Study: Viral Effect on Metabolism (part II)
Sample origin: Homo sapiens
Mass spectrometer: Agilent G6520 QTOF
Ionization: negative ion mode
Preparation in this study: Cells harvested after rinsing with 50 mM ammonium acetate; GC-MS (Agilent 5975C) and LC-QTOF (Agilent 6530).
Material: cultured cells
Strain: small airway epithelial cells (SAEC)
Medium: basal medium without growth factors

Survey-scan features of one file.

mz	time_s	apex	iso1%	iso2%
199.170	258	8.3e3	-	-
116.071	259	2.1e6	6	-
597.247	259	8.3e3	-	-
721.180	261	4.8e3	-	-
255.143	262	3.7e4	-	-
193.063	262	1.0e4	-	-
822.285	262	9.3e3	-	-
198.084	263	5.4e3	-	-
247.055	263	4.7e3	19	-
248.982	264	4.9e3	-	-
118.084	265	1.3e4	-	-
179.065	266	2.8e4	-	-
156.073	266	8.2e3	10	-
119.036	269	8.4e4	7	-
967.999	269	9.7e3	-	-
193.054	269	9.0e3	-	-
156.064	269	6.4e3	-	-
329.145	269	5.5e3	-	-
247.045	269	4.7e3	-	-
481.172	269	4.7e3	-	-
177.042	270	5.9e3	-	-
380.084	271	1.0e4	-	-
472.180	273	4.9e3	24	-
208.071	274	1.0e4	-	-
198.075	275	6.3e3	-	-
253.122	280	6.9e3	20	-
89.025	280	6.2e3	-	-
171.139	281	1.3e4	-	-
363.090	282	3.0e4	16	6
706.209	282	9.0e3	-	-
721.180	282	8.8e3	31	-
341.109	284	7.5e5	13	3
683.224	284	2.0e5	26	-
506.186	284	1.4e4	-	-
456.171	284	1.2e4	-	-
402.132	284	1.1e4	26	-
399.069	284	4.2e3	-	-
164.071	285	4.0e4	11	-
705.206	285	3.1e4	-	-
685.229	287	1.6e4	21	-
1152.708	287	8.8e3	70	-
401.129	288	6.2e4	-	-
1151.706	288	1.3e4	64	47
741.182	288	4.8e3	-	-
179.056	290	2.8e4	-	-
157.123	291	3.6e4	11	-
490.158	291	1.7e4	23	13
404.103	292	5.4e4	16	4
423.109	292	4.8e3	-	-
239.077	293	5.2e3	-	-
545.197	294	4.0e4	28	7
148.043	294	1.9e4	10	-
567.179	295	6.0e3	-	-
138.019	297	4.9e3	-	-
114.056	298	4.2e4	9	-
204.085	300	1.6e4	-	-
129.056	302	3.2e4	8	-
597.303	303	4.9e3	35	-
600.322	304	4.1e3	-	-
203.082	305	1.2e5	-	-
415.153	306	4.1e3	-	-
143.107	307	4.8e3	-	-
599.318	308	1.3e4	-	-
842.589	310	1.1e4	49	-
840.574	310	1.1e4	50	-
225.068	310	8.7e3	-	-
241.039	310	4.2e3	-	-
838.559	311	7.8e3	54	-
836.541	311	4.9e3	52	-
816.570	312	7.3e3	41	15
814.558	315	2.3e4	45	-
812.543	316	3.3e4	48	-
810.527	318	1.5e4	52	-
788.543	325	1.2e5	45	13
808.509	325	5.8e3	48	-
786.528	328	8.5e4	46	-
784.511	328	1.1e4	-	-
115.041	329	5.9e3	-	-
785.515	331	5.5e3	-	-
746.531	333	5.3e3	-	-
762.519	336	1.1e4	-	-
782.494	337	6.7e3	44	-
760.512	339	9.3e4	44	-
758.496	340	3.6e4	47	-
718.501	341	4.9e3	-	-
61.989	346	4.7e3	-	-
732.481	351	1.8e4	42	19
135.031	354	5.7e3	12	-
172.958	390	8.7e3	-	-
248.972	392	1.5e4	-	-
285.100	392	1.3e4	-	-
154.947	396	5.3e3	-	-
233.045	401	8.0e3	-	-
503.160	405	6.2e3	26	-
249.032	406	7.4e3	-	-
247.048	410	1.3e4	-	-
180.066	413	1.4e4	-	-
118.051	416	1.2e4	-	-
343.094	420	4.8e3	-	-
183.017	422	8.5e3	-	-
357.132	434	1.4e4	-	-
330.093	435	4.7e3	-	-
109.041	437	8.0e3	-	-
313.112	438	1.1e5	14	-
145.062	439	9.4e5	6	1
127.051	439	8.2e4	-	-
329.086	440	3.1e4	-	-
128.037	440	2.8e4	-	-
497.136	441	1.0e4	-	-
286.101	460	4.9e3	-	-
649.216	461	4.6e3	31	-
481.162	463	1.7e4	-	-
167.043	465	3.2e4	-	-
335.094	465	7.8e3	14	-
705.991	467	6.2e3	-	-
387.045	475	4.4e3	15	44
247.041	497	1.5e4	-	-
204.023	502	5.2e3	-	-
320.934	504	7.7e3	10	-
373.067	504	4.6e3	-	-
429.028	505	1.2e4	15	63
262.976	505	8.8e3	-	-
322.112	505	5.2e3	-	-
249.037	506	8.8e3	-	-
318.937	506	7.7e3	-	-
203.020	507	7.1e4	-	-
205.017	507	2.6e4	-	-
371.070	507	1.4e4	14	-
488.984	508	7.6e3	-	-
546.943	508	6.8e3	17	59
376.895	508	6.0e3	-	-
544.949	508	6.0e3	18	-
604.901	508	4.3e3	19	72
260.979	509	1.2e4	8	-
486.987	509	8.1e3	-	-
378.892	510	7.4e3	10	52
257.074	510	6.0e3	16	-
227.064	511	1.8e4	10	-
94.925	511	5.4e3	-	-
225.002	513	4.7e3	-	-
261.059	517	5.5e3	-	-
638.972	518	4.7e3	19	-
463.099	520	1.8e4	18	39
521.058	520	1.2e4	20	78
579.017	520	5.2e3	21	107
405.141	521	1.6e4	20	9
781.139	521	4.2e3	34	90
723.180	522	5.0e3	29	45
665.223	523	6.4e3	31	16
957.970	530	4.9e3	-	-
414.141	553	8.4e3	27	12
212.021	554	8.4e3	-	-
155.064	554	7.8e3	18	-
392.160	555	1.6e4	-	-
154.062	559	9.1e4	-	-
131.046	569	7.8e3	-	-
733.000	571	7.9e3	-	-
131.081	576	6.0e3	-	-
414.961	577	9.2e3	-	-
410.966	579	2.6e4	-	-
846.920	579	5.5e3	-	-
468.924	580	1.5e4	-	-
472.919	580	1.1e4	15	28
528.880	580	8.1e3	-	-
586.839	580	4.7e3	-	-
185.994	580	4.4e3	-	-
173.104	581	2.4e4	-	-
357.006	581	7.9e3	14	-
92.928	582	8.7e3	-	-
790.958	582	6.3e3	-	-
672.049	582	4.8e3	-	-
470.921	583	2.0e4	12	-
955.971	583	1.2e4	-	-
354.010	583	5.7e3	-	-
298.049	584	1.4e4	-	-
614.090	585	8.6e3	-	-
268.800	585	5.0e3	-	-
848.917	585	4.9e3	-	-
353.008	586	5.0e4	-	-
530.877	586	5.9e3	-	-
526.883	586	5.4e3	-	-
993.081	586	5.2e3	-	-
731.002	587	1.3e4	-	-
116.972	587	9.4e3	-	-
299.047	587	7.4e3	-	-
412.963	588	2.6e4	-	-
788.961	588	9.1e3	25	-
729.005	589	1.0e4	-	-
786.964	590	5.6e3	-	-
411.202	591	5.1e3	-	-
1051.040	591	4.7e3	-	-
991.084	592	7.5e3	-	-
1049.043	592	5.5e3	-	-
297.047	593	1.3e5	-	-
296.052	593	3.5e4	-	-
673.044	593	2.3e4	22	42
671.046	593	2.1e4	-	-
616.088	593	6.5e3	-	-
613.088	594	4.0e4	-	-
989.086	594	5.2e3	-	-
